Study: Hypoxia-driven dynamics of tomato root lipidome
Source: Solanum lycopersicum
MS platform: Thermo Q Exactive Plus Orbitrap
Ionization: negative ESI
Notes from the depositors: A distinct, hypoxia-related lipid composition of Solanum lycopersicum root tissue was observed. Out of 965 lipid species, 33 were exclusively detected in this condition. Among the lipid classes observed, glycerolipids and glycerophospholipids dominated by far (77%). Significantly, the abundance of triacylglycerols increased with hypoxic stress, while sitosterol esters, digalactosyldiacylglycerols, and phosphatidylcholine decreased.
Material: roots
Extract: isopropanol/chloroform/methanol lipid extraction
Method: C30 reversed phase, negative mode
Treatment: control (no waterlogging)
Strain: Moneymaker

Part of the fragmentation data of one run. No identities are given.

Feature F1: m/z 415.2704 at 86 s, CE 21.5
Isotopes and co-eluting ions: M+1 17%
112.984=220
141.128=120
163.033=721
265.148=999
266.152=635
267.146=117

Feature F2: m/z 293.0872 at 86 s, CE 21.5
71.012=77
220.147=88
221.154=596
236.105=999
275.202=65
293.088=226

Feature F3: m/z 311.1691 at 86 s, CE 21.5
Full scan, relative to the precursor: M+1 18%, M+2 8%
171.102=13
183.013=8
293.213=12
311.169=999

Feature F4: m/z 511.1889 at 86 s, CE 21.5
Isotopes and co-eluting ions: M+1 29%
68.994=100
112.984=999

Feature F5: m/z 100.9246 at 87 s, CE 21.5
68.897=208
100.925=999

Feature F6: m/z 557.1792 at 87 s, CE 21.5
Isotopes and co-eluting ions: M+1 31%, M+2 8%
100.932=186
115.920=416
158.975=999
163.033=75

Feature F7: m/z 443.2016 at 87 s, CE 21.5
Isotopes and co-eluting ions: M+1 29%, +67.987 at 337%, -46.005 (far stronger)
70.977=278
70.981=217
109.114=97
112.984=256
163.033=999
173.168=106
305.213=284
397.198=176

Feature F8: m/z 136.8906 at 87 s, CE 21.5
93.033=411
136.891=999

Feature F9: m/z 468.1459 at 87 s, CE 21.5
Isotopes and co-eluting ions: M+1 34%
59.955=66
71.047=196
71.052=184
71.055=105
99.924=931
100.932=275
115.920=421
142.841=79
144.923=656
163.032=158
164.036=101
226.266=99
297.782=73
405.140=121
423.150=999
434.733=79

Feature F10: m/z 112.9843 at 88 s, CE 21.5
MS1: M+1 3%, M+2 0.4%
68.994=999
112.984=85

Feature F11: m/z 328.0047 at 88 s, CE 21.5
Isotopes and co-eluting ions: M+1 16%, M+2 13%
162.025=47
165.978=999
328.005=303

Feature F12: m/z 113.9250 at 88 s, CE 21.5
68.994=181
69.998=161
97.930=117
113.925=999

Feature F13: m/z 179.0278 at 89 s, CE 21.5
134.874=108
134.987=76
146.047=143
162.025=90
179.028=999

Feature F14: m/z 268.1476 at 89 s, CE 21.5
98.955=15
191.073=14
224.175=33
268.149=999

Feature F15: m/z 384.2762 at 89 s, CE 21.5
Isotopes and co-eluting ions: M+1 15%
55.084=268
71.047=857
71.052=621
71.055=357
99.924=346
115.919=309
163.033=999
164.036=466
330.086=289
354.038=278

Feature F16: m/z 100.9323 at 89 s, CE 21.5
83.929=7
100.932=999

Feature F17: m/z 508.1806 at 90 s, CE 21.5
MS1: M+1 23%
68.994=77
112.984=999

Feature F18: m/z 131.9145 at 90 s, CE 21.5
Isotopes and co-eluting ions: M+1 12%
99.924=101
100.932=58
115.919=999

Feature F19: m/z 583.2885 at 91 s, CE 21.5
71.048=91
71.053=53
71.056=51
112.984=58
163.032=174
265.148=999

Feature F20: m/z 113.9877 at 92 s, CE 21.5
68.994=999
69.998=916
97.930=711
113.988=197

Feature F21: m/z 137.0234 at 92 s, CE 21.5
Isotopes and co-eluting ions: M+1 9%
53.895=35
82.890=35
88.988=38
93.033=783
137.023=999

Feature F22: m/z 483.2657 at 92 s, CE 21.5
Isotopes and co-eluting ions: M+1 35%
70.002=129
112.984=41
131.060=241
162.025=71
163.033=765
165.029=43
351.197=999

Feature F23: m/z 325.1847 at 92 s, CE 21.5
162.025=999
163.033=490
307.224=191
325.185=778

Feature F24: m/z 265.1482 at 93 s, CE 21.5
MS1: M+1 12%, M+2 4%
96.958=13
265.148=999

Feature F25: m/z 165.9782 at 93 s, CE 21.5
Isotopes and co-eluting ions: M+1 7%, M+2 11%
57.975=8
134.006=10
165.978=999

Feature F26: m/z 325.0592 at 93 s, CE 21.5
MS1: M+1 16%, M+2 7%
70.059=23
162.025=275
163.033=130
307.223=47
325.059=999

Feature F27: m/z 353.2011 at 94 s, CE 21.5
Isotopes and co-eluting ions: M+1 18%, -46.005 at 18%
70.685=33
319.040=6
353.201=999

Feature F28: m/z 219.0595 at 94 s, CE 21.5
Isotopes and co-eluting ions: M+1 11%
71.046=8
71.051=10
71.055=8
129.018=15
131.060=5
147.055=37
158.892=7
159.892=7
162.025=109
163.032=65
175.033=8
176.040=19
177.049=56
185.071=10
186.887=8
187.888=7
201.852=6
219.059=999

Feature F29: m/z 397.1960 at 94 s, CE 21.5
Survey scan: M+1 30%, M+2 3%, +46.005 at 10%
163.033=999

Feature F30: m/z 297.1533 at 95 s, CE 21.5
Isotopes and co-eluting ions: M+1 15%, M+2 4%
183.012=5
297.153=999

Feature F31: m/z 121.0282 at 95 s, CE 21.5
69.620=205
97.266=23
99.808=14
121.028=999

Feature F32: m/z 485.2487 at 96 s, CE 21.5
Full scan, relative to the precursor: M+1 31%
53.918=55
158.975=38
163.033=802
451.261=33
467.237=154
485.248=999

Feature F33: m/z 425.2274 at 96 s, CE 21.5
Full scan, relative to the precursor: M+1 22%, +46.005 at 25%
163.033=999
261.951=60
425.228=101

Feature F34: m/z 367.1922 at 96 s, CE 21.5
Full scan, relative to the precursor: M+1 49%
163.033=19
177.092=33
185.195=18
367.191=999

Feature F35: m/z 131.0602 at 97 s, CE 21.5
85.065=66
87.044=163
99.924=395
113.925=999
131.060=960

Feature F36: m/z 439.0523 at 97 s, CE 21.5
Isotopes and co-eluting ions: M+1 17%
68.994=67
71.048=132
71.053=83
71.056=61
112.984=553
163.033=907
195.098=44
325.023=73
325.059=999
355.752=43
389.848=42

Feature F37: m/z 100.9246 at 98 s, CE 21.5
83.929=19
100.925=999

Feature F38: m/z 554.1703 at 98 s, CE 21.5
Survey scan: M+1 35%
69.021=342
69.025=122
100.932=140
115.920=239
158.975=999

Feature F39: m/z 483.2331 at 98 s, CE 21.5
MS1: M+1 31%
112.984=65
131.060=159
162.025=92
163.033=999
165.028=54
351.197=752
483.228=196

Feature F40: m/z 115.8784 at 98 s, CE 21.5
69.549=229
99.924=999
115.879=67

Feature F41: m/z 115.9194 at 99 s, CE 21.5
70.292=12
99.924=105
115.919=999

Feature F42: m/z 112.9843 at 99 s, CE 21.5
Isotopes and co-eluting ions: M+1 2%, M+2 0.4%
68.994=999
112.984=93

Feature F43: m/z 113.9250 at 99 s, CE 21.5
68.994=159
69.998=134
97.930=109
113.925=999

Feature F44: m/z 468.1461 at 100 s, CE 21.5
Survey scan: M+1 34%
99.924=999
100.932=176
103.907=78
115.919=322
116.928=82
144.922=724
163.033=326
164.036=118
165.960=68
304.073=121
335.057=73
403.796=78
405.140=114
423.148=969

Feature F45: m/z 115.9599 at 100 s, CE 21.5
99.924=999
115.960=61

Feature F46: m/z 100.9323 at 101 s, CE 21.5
68.974=65
83.929=6
100.932=999

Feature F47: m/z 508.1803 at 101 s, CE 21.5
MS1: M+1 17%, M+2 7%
68.994=78
112.984=999

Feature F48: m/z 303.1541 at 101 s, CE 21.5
144.922=30
147.055=109
162.025=99
163.033=644
199.850=30
200.858=62
275.160=351
303.154=999

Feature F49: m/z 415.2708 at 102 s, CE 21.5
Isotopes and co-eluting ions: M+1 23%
69.041=999
102.055=180
112.985=146
163.033=156
196.010=61

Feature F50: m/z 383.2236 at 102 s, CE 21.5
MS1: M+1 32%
69.561=25
69.565=58
163.032=18
368.138=6
383.224=999

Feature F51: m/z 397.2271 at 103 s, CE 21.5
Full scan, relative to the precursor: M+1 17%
147.055=90
162.024=28
163.033=477
295.128=42
311.123=24
397.228=999

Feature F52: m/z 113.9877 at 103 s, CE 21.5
68.994=999
69.998=894
97.930=677
113.988=209

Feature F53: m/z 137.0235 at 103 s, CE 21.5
57.702=50
65.713=57
70.500=381
93.033=839
137.023=999

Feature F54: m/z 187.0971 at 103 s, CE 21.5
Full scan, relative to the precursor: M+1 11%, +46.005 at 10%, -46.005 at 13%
59.012=28
97.930=29
98.938=33
99.924=27
100.932=29
113.925=95
115.920=29
116.927=31
125.096=484
129.091=23
141.128=56
142.897=58
143.070=27
143.898=63
158.892=69
159.893=103
169.087=34
187.097=999

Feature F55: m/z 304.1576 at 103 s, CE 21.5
58.016=13
99.924=66
100.925=13
100.932=44
101.940=20
115.920=82
116.920=15
116.927=59
144.923=82
145.931=23
147.055=57
148.059=37
162.025=50
163.033=295
164.036=262
199.851=95
200.859=175
201.859=21
242.175=39
246.824=15
276.162=278
304.157=999

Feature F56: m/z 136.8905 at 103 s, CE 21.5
71.049=73
71.053=41
80.884=19
80.950=18
93.033=322
93.884=18
112.851=16
126.119=17
136.891=999

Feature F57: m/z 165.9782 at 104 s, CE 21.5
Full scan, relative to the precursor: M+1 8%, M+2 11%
134.006=12
165.978=999

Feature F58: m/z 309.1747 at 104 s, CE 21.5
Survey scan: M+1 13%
265.218=91
291.198=22
309.175=999

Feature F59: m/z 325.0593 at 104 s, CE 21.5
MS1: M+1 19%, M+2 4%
70.058=51
162.025=244
163.033=111
183.013=10
307.222=49
325.059=999

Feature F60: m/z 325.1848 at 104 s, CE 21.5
162.025=175
163.033=86
307.225=54
325.185=999
